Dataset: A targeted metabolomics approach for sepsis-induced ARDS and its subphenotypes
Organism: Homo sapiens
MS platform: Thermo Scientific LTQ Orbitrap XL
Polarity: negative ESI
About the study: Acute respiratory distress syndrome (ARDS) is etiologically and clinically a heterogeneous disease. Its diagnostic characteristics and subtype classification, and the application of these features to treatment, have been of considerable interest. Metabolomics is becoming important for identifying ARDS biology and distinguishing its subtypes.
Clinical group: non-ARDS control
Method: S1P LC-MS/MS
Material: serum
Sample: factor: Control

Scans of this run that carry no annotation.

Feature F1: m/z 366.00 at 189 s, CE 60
#MZ	Intensity
77.17	6.1
77.18	5.0
93.37	6.6
93.38	5.0
96.96	16.8
105.67	5.4
115.27	8.0
115.28	6.8
115.28	5.9
115.30	5.5
145.90	7.0
145.90	7.9
221.12	11.5
263.13	31.6
265.11	17.5
297.13	15.1
307.12	100.0
308.12	14.8

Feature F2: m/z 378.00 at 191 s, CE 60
#MZ	Intensity
174.96	18.1
308.12	4.0
375.25	16.0
376.25	100.0

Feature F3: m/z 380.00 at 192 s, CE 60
#MZ	Intensity
77.17	5.0
77.18	5.0
93.37	5.3
93.37	6.1
93.37	5.3
101.33	4.9
105.67	5.2
105.67	6.7
115.27	6.2
115.28	9.2
115.28	6.5
115.30	5.9
145.90	9.0
174.96	100.0
253.11	10.7
311.07	13.0
313.02	9.4
373.49	5.4

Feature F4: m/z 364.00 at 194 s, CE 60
#MZ	Intensity
77.16	16.6
77.18	16.2
93.37	20.3
93.39	13.8
101.32	15.8
101.33	13.3
105.68	18.0
115.27	26.9
115.29	19.3
145.89	26.6
145.92	14.2
158.98	48.1
164.93	12.3
190.56	12.3
237.11	22.2
263.13	30.2
297.12	20.0
307.12	100.0

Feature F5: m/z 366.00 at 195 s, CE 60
#MZ	Intensity
77.17	28.1
77.18	27.0
93.37	30.1
93.39	23.7
96.96	100.0
101.30	21.1
101.33	20.5
105.67	31.2
105.69	24.6
115.25	22.0
115.27	39.3
115.30	29.0
145.89	43.5
145.92	21.3
190.55	21.3
263.13	26.0
297.04	23.7
307.12	81.6

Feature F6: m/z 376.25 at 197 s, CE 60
#MZ	Intensity
66.05	0.9
77.16	1.0
77.17	1.4
77.18	1.2
92.93	1.6
93.38	1.3
101.32	1.0
105.67	1.0
115.27	1.5
115.28	1.9
115.30	1.3
145.89	1.4
145.90	1.6
174.96	1.3
261.07	2.9
319.03	2.8
373.49	1.0
376.25	100.0

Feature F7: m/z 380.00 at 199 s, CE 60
#MZ	Intensity
77.17	11.7
77.18	11.1
93.37	12.0
93.38	10.8
101.31	9.8
101.33	10.6
105.66	11.6
105.68	8.9
115.25	10.0
115.27	17.2
115.29	15.1
145.89	16.7
145.92	10.8
174.96	100.0
261.07	12.2
311.07	9.5
313.01	23.2
373.47	8.9

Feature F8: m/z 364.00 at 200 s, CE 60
#MZ	Intensity
77.17	31.4
77.18	27.3
93.37	37.4
93.38	27.8
101.31	23.7
105.67	35.5
105.69	25.0
115.25	23.7
115.27	49.6
115.29	33.5
145.89	47.5
145.92	26.0
158.98	100.0
190.55	24.6
222.16	40.5
237.11	55.1
294.18	27.4
297.07	22.4

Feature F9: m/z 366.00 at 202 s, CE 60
#MZ	Intensity
64.85	33.0
66.05	42.6
77.16	66.0
93.37	75.0
101.31	54.9
105.67	73.3
108.03	33.2
115.27	100.0
145.89	95.9
190.55	40.9

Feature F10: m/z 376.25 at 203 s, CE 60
#MZ	Intensity
66.05	0.7
77.17	1.5
77.18	1.3
93.37	1.5
93.39	1.0
100.00	0.8
101.32	1.2
105.67	1.4
105.69	1.0
115.25	1.0
115.28	2.0
115.29	1.4
145.87	1.0
145.90	2.0
145.93	1.0
174.96	1.7
373.49	1.1
376.25	100.0

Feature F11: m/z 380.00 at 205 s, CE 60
#MZ	Intensity
77.17	7.6
77.18	6.6
93.38	8.8
93.39	7.2
101.34	6.3
105.67	7.6
115.26	6.9
115.28	6.3
115.28	12.1
115.30	8.7
145.90	12.1
145.93	7.0
174.96	100.0
221.08	6.8
253.11	17.7
277.14	7.8
311.07	21.9
373.50	6.3

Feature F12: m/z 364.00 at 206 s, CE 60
#MZ	Intensity
77.17	37.5
77.18	33.6
93.38	38.3
93.39	29.4
101.32	28.7
105.68	35.7
115.26	26.8
115.28	54.9
115.30	40.5
145.90	48.4
145.93	28.7
158.98	100.0
222.16	51.9
236.10	41.7
237.11	72.5
294.18	33.0
307.12	48.7
349.17	28.2

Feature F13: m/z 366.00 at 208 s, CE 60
#MZ	Intensity
77.16	31.2
77.17	43.0
77.18	37.3
92.93	30.7
93.38	45.6
93.39	32.1
96.96	100.0
101.32	37.0
105.68	45.1
105.70	30.2
115.26	35.9
115.28	67.6
115.30	48.2
145.90	62.3
145.93	31.7
291.07	32.2
307.12	71.5
349.17	35.0

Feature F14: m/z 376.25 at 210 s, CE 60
#MZ	Intensity
77.17	9.7
77.18	8.9
93.38	11.5
101.32	8.5
104.95	7.4
105.68	10.2
115.26	7.5
115.28	14.7
115.30	10.1
145.91	13.3
174.96	57.3
219.07	12.2
251.09	37.4
253.11	7.8
277.14	8.1
309.05	23.9
311.06	9.4
376.25	100.0

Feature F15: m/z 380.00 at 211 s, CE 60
#MZ	Intensity
77.17	9.8
77.18	9.3
93.38	9.8
115.28	14.3
115.30	10.2
145.90	12.3
160.98	10.3
174.96	100.0
175.08	11.9
219.07	8.7
221.08	10.2
251.09	16.2
253.11	28.6
261.04	8.9
277.14	14.4
303.02	11.1
311.05	10.0
311.07	32.9

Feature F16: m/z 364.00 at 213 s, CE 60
#MZ	Intensity
77.16	24.0
93.36	32.5
101.28	22.5
105.66	33.5
105.67	22.6
115.25	25.8
115.26	39.4
115.28	26.0
145.87	42.6
158.98	64.1
222.16	59.2
236.10	38.1
237.11	100.0
269.12	23.4
294.18	57.7
307.12	71.9
349.17	48.4
364.22	22.5

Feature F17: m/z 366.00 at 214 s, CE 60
#MZ	Intensity
77.16	29.1
92.93	26.2
93.34	26.9
93.36	34.5
96.96	46.3
101.29	26.0
101.31	29.6
105.66	38.5
115.24	25.8
115.26	46.5
115.28	28.5
145.87	45.2
247.08	36.1
291.07	44.8
297.15	31.2
307.12	100.0
349.17	60.2
364.22	27.6

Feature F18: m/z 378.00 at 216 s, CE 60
#MZ	Intensity
93.36	10.4
102.96	19.5
105.64	10.3
105.65	12.3
115.24	10.9
115.26	14.2
115.28	10.5
145.87	16.5
174.96	86.7
177.09	10.6
221.08	27.0
236.10	14.4
251.09	27.1
253.11	72.9
277.14	23.5
309.05	16.3
311.07	100.0
376.25	29.4

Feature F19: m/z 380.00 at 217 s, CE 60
#MZ	Intensity
93.36	6.4
102.96	18.8
115.23	6.0
115.25	6.1
115.26	8.2
145.88	8.5
156.89	7.8
174.96	36.4
177.09	10.6
221.08	35.1
236.10	10.0
253.11	87.2
254.11	10.2
277.14	18.0
311.07	100.0
311.17	7.2
312.07	13.5
313.06	10.1

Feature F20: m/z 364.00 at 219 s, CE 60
#MZ	Intensity
77.17	4.6
93.36	5.4
101.29	4.5
105.66	5.9
115.24	5.3
115.26	7.8
115.28	5.6
145.88	7.4
221.15	26.8
222.16	67.1
236.10	43.0
237.11	100.0
269.12	10.5
294.18	53.6
297.15	5.1
307.12	5.4
362.17	7.3
364.22	7.2

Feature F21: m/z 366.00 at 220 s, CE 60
#MZ	Intensity
78.96	17.9
96.96	20.0
105.66	19.4
115.26	22.5
115.26	23.0
115.27	20.0
145.88	19.8
145.88	23.1
221.08	18.6
247.08	61.6
253.11	18.5
265.09	33.3
289.06	20.9
291.07	80.6
297.15	32.4
307.12	100.0
349.17	65.3
364.22	46.0

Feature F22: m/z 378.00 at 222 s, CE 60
#MZ	Intensity
93.37	9.6
101.32	10.0
102.96	11.7
105.67	10.1
115.27	13.9
115.29	10.9
145.89	13.7
174.96	64.6
177.09	11.1
221.08	28.8
221.15	16.3
236.10	27.4
253.11	65.2
277.14	18.9
311.07	100.0
311.17	12.1
376.25	16.4
378.15	9.8

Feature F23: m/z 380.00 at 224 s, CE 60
#MZ	Intensity
77.16	10.2
93.37	9.8
102.96	14.7
105.66	9.9
115.26	12.2
115.27	10.5
145.88	10.5
145.89	10.7
174.96	100.0
177.09	10.0
221.08	30.7
236.10	11.8
253.11	76.9
277.14	28.6
311.07	84.9
311.17	19.3
312.07	9.6
313.06	14.5

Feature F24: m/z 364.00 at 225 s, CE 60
#MZ	Intensity
93.36	17.6
105.64	14.6
105.66	17.6
115.24	15.3
115.26	19.7
115.28	15.5
145.88	22.8
158.98	33.2
221.15	21.0
222.16	59.1
236.10	35.7
237.11	100.0
269.12	20.4
294.18	42.9
297.15	27.3
307.12	64.0
349.17	41.3
364.22	37.3

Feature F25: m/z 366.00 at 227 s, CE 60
#MZ	Intensity
77.17	15.1
78.96	17.9
93.36	15.9
96.96	22.4
101.30	15.9
102.96	18.0
105.64	15.0
105.66	17.1
105.68	15.2
115.24	16.6
115.26	21.8
115.28	17.6
145.88	23.2
297.15	38.7
307.12	100.0
349.17	56.0
364.22	39.3
366.24	15.2

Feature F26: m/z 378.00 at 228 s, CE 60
#MZ	Intensity
66.05	4.6
78.96	4.7
101.28	4.7
104.95	8.7
105.66	6.4
115.24	4.7
115.25	5.1
115.26	6.7
115.28	5.0
145.87	7.6
174.96	100.0
253.11	8.6
277.14	17.2
311.08	11.9
311.17	18.1
373.44	5.1
376.23	4.9
376.25	7.3

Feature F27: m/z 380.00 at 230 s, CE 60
#MZ	Intensity
77.15	5.9
77.16	5.4
93.36	7.6
101.28	5.7
101.30	5.4
105.66	7.0
105.68	5.1
115.24	5.3
115.26	9.2
115.28	6.1
145.87	9.4
174.96	100.0
242.94	5.0
244.96	5.8
253.11	6.9
277.14	22.3
311.07	6.7
311.17	19.8

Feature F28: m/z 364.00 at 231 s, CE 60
#MZ	Intensity
77.16	13.5
78.96	21.6
92.93	14.7
93.36	16.9
101.28	12.5
101.30	13.0
105.64	12.0
105.66	15.1
115.24	12.8
115.26	21.2
115.28	14.2
145.87	21.2
158.98	44.9
160.96	12.4
297.15	43.0
307.12	100.0
349.17	53.8
364.22	54.5

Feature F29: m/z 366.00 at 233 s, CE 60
#MZ	Intensity
77.16	12.7
78.96	25.8
92.93	11.4
93.36	13.6
93.37	11.7
101.32	11.6
105.66	14.1
105.68	11.4
115.25	12.5
115.26	16.7
115.28	13.6
145.88	17.6
145.91	12.5
297.15	36.9
307.12	100.0
349.17	52.1
364.22	48.4
366.24	12.5

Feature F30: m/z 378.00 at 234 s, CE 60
#MZ	Intensity
77.16	6.8
78.96	7.1
93.36	8.1
104.95	9.5
105.66	9.2
115.24	7.3
115.26	11.7
115.28	7.7
145.87	10.0
160.96	7.6
162.95	7.1
174.96	100.0
277.14	31.5
309.17	7.4
311.17	28.5
321.13	8.2
376.23	7.6
378.24	9.4

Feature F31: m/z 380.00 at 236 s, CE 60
#MZ	Intensity
77.16	6.0
93.36	6.6
101.29	5.4
101.31	5.5
105.64	5.5
105.67	7.1
115.24	5.2
115.26	9.2
115.28	6.5
145.85	5.5
145.88	8.2
145.91	5.2
174.96	100.0
244.96	5.6
277.14	32.9
311.17	27.4
321.13	8.3
378.24	7.6

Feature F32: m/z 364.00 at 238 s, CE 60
#MZ	Intensity
77.15	10.5
77.16	11.2
78.96	29.2
92.93	11.0
93.36	13.6
101.29	11.7
101.31	10.6
105.66	13.9
115.24	11.8
115.26	16.1
115.28	11.4
145.88	17.7
158.98	41.0
160.96	17.7
297.15	38.3
307.12	100.0
349.17	62.9
364.22	62.8

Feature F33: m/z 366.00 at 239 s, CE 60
#MZ	Intensity
77.15	11.7
78.96	26.9
92.93	8.7
93.35	12.5
96.96	10.1
101.29	9.3
102.96	9.1
105.66	12.8
115.23	8.7
115.26	17.5
145.87	15.0
160.96	9.0
177.16	14.9
297.15	36.6
307.12	100.0
349.17	60.0
364.22	55.5
366.24	17.0

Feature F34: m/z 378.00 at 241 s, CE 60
#MZ	Intensity
77.14	5.7
77.16	6.8
78.96	9.9
93.36	7.0
93.38	6.3
104.95	8.2
105.66	8.0
115.24	5.8
115.26	9.9
115.28	7.2
145.87	9.5
174.96	100.0
242.94	5.9
277.14	22.9
309.17	8.1
311.17	34.8
376.22	12.8
378.24	12.0

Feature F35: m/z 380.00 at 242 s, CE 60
#MZ	Intensity
77.16	4.3
78.96	6.6
93.36	5.2
101.29	4.6
105.64	4.2
105.66	5.0
115.24	4.4
115.26	7.0
115.28	4.6
121.03	4.8
145.87	6.9
174.96	100.0
244.96	5.4
277.14	30.1
311.17	32.7
312.17	7.1
321.13	7.8
378.24	10.1

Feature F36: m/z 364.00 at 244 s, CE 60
#MZ	Intensity
77.16	9.4
77.17	8.0
78.96	29.8
93.37	11.2
101.29	7.4
101.30	7.9
105.66	11.2
112.99	8.2
115.24	8.1
115.26	13.8
115.28	9.6
145.87	13.5
158.98	32.7
160.96	8.0
297.15	35.4
307.12	100.0
349.17	63.9
364.22	72.5

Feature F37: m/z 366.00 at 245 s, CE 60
#MZ	Intensity
78.96	31.7
92.93	7.7
93.36	5.2
96.96	7.0
105.66	6.3
115.24	5.8
115.26	7.6
115.26	5.4
115.28	5.1
145.87	8.0
297.15	28.7
298.16	5.1
307.12	100.0
308.12	10.2
349.17	58.3
350.17	7.0
364.22	54.2
366.24	19.5

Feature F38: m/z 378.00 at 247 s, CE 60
#MZ	Intensity
77.16	6.5
78.96	14.2
93.36	6.8
101.32	6.5
104.95	10.2
105.66	7.7
115.25	5.9
115.27	10.3
115.29	7.4
121.03	6.1
145.88	9.1
174.96	100.0
277.14	43.7
309.17	9.3
311.17	51.7
321.13	12.2
376.22	13.8
378.24	19.7

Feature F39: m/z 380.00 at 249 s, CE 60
#MZ	Intensity
78.96	8.3
93.36	5.4
101.29	5.1
105.66	5.8
115.26	5.4
115.27	6.1
115.28	4.5
121.03	11.7
145.88	6.4
174.96	100.0
242.94	4.4
244.96	7.4
277.14	65.6
278.15	10.5
311.17	51.4
312.17	8.6
321.13	16.8
378.24	19.2

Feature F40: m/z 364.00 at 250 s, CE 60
#MZ	Intensity
77.16	7.7
77.17	6.9
78.96	28.3
93.36	8.3
93.37	6.4
101.30	6.4
105.66	8.2
115.24	6.6
115.26	11.7
115.28	7.4
145.87	10.9
158.98	14.8
214.11	15.6
277.14	10.8
297.15	32.5
307.12	100.0
349.17	59.2
364.22	65.6

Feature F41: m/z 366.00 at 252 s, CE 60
#MZ	Intensity
77.14	4.5
77.16	5.4
78.96	27.3
93.36	6.6
96.96	4.4
101.30	4.7
105.65	6.4
115.26	8.0
145.87	7.7
297.15	22.2
307.12	100.0
308.12	7.7
308.13	6.2
349.17	59.7
350.17	4.7
364.22	45.1
366.24	19.5

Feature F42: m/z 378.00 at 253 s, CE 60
#MZ	Intensity
77.16	8.8
78.96	38.7
93.36	9.1
104.95	8.4
105.66	9.3
115.26	11.8
115.26	10.5
121.03	12.4
145.87	13.7
160.96	12.0
162.95	16.5
174.96	82.2
277.14	100.0
309.17	14.6
311.17	90.8
321.13	21.2
376.22	27.0
378.24	51.3

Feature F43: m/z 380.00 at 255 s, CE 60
#MZ	Intensity
78.96	25.1
101.30	8.0
105.64	7.6
105.66	7.8
115.23	8.1
115.25	8.7
115.26	10.5
115.28	8.6
121.03	13.9
145.88	9.8
174.96	92.5
233.08	20.2
277.14	100.0
278.15	12.5
311.17	86.1
312.17	14.6
321.13	20.2
378.24	51.1

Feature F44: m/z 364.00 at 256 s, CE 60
#MZ	Intensity
77.15	6.0
77.16	5.9
78.96	39.1
93.36	6.4
101.28	5.6
101.30	5.8
105.65	7.5
115.26	9.8
115.28	6.3
145.88	9.2
158.98	13.6
205.12	5.8
214.11	13.0
277.14	10.3
297.15	35.4
307.12	100.0
349.17	64.7
364.22	88.4

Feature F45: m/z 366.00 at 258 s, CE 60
#MZ	Intensity
78.96	28.7
93.36	4.7
105.66	4.3
115.26	5.9
115.28	4.1
145.88	5.9
297.15	25.4
307.12	100.0
308.12	9.8
308.13	6.7
349.17	59.2
350.17	5.1
350.17	6.1
364.22	50.4
366.24	24.0

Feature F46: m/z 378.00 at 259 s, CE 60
#MZ	Intensity
77.16	7.2
78.96	41.6
93.37	7.7
104.95	9.3
105.66	7.1
115.26	10.3
115.28	6.8
145.88	9.9
160.96	8.6
162.95	16.5
174.96	100.0
241.18	7.3
277.14	35.0
309.17	15.5
311.17	78.1
321.13	6.6
376.22	25.1
378.24	57.6

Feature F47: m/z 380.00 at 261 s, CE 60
#MZ	Intensity
77.16	4.5
78.96	23.8
93.36	5.3
105.65	5.3
105.67	4.6
115.26	7.1
115.28	5.8
121.03	5.6
145.88	7.4
162.95	4.6
174.96	100.0
242.94	4.5
277.14	36.0
311.17	86.4
312.17	14.9
321.13	7.6
378.24	53.9
380.26	5.4

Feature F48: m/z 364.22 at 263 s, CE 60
#MZ	Intensity
78.96	41.8
93.36	4.0
96.97	4.2
105.67	4.1
115.27	5.7
115.28	4.5
145.88	6.0
145.90	4.1
158.98	15.7
205.12	25.3
214.11	4.1
249.11	30.1
250.12	4.3
295.15	19.7
297.15	30.0
307.12	52.2
349.17	29.8
364.22	100.0

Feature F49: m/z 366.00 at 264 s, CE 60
#MZ	Intensity
78.96	26.4
297.15	19.8
307.12	100.0
308.12	9.1
308.13	4.7
349.17	55.7
350.17	5.4
364.22	46.1
366.24	21.5

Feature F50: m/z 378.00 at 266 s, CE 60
#MZ	Intensity
78.96	72.1
93.36	5.6
104.95	11.8
105.66	6.7
115.26	5.5
115.27	8.6
115.28	6.2
145.88	9.8
160.96	26.2
162.95	53.1
174.96	100.0
241.18	17.9
277.14	19.6
309.17	24.5
311.17	86.9
375.25	10.4
376.22	55.9
378.24	91.8

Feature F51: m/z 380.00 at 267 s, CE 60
#MZ	Intensity
78.96	33.6
105.66	4.4
115.25	4.0
115.27	5.0
145.88	5.3
162.95	16.3
164.95	7.4
174.96	91.2
242.94	4.0
244.96	4.1
277.14	16.7
311.17	100.0
312.17	20.1
378.24	62.4
380.26	7.5

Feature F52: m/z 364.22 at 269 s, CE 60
#MZ	Intensity
77.16	3.0
77.17	3.1
78.96	40.5
93.36	3.5
101.32	2.8
105.66	3.3
115.24	2.9
115.26	4.5
115.28	3.3
145.88	3.8
158.98	10.0
205.12	4.1
249.11	4.1
297.15	13.8
307.12	21.3
349.17	12.7
362.14	3.4
364.22	100.0

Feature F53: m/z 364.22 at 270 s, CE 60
#MZ	Intensity
78.96	61.2
145.87	3.7
297.15	14.3
307.12	92.7
308.12	6.4
308.13	5.4
349.17	52.5
350.17	3.7
350.17	3.9
364.22	100.0

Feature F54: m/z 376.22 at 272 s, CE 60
#MZ	Intensity
77.16	4.0
77.17	4.4
78.96	82.8
93.36	4.5
101.29	3.9
101.31	3.8
104.95	5.4
105.67	4.5
115.27	6.1
115.29	4.8
145.88	6.6
160.96	14.2
162.95	26.1
174.96	18.4
309.17	7.4
311.17	5.9
376.22	100.0

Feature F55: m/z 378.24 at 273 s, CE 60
#MZ	Intensity
77.16	7.1
77.17	6.4
78.96	50.0
93.36	7.3
101.29	6.2
101.31	6.8
105.64	6.2
105.66	8.2
115.26	10.4
115.28	8.2
145.87	9.9
162.95	6.8
174.96	95.4
243.20	9.6
277.14	8.4
311.17	59.0
312.17	8.3
378.24	100.0

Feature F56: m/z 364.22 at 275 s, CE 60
#MZ	Intensity
78.96	41.6
115.26	2.0
145.88	1.8
158.98	2.1
364.22	100.0

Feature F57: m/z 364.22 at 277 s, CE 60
#MZ	Intensity
78.96	58.9
115.26	2.5
145.88	2.6
297.15	6.0
307.12	29.5
349.17	16.8
364.22	100.0

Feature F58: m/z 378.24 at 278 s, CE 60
#MZ	Intensity
77.16	4.6
77.17	4.6
78.96	61.0
93.36	5.1
101.32	3.9
104.95	4.2
105.66	5.3
115.24	4.6
115.26	6.3
115.28	4.7
145.88	5.7
145.90	3.9
162.95	6.9
174.96	41.6
309.17	11.4
311.17	27.5
376.22	44.3
378.24	100.0

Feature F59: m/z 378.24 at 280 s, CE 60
#MZ	Intensity
77.16	4.9
77.17	4.5
78.96	49.5
93.36	5.5
93.37	3.8
101.28	4.0
101.30	4.9
101.32	3.8
105.66	5.7
115.25	6.5
115.28	4.7
145.87	6.9
174.96	56.2
243.20	4.9
277.14	4.6
311.17	31.5
312.17	5.6
378.24	100.0

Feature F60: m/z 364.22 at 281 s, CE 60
#MZ	Intensity
77.16	2.5
78.96	41.1
93.36	3.0
93.38	2.3
101.29	2.4
101.31	2.2
105.66	3.4
115.24	2.5
115.26	3.9
115.28	2.7
145.88	3.5
158.98	4.9
295.23	2.9
297.15	7.3
297.24	3.1
307.12	13.9
349.17	8.5
364.22	100.0
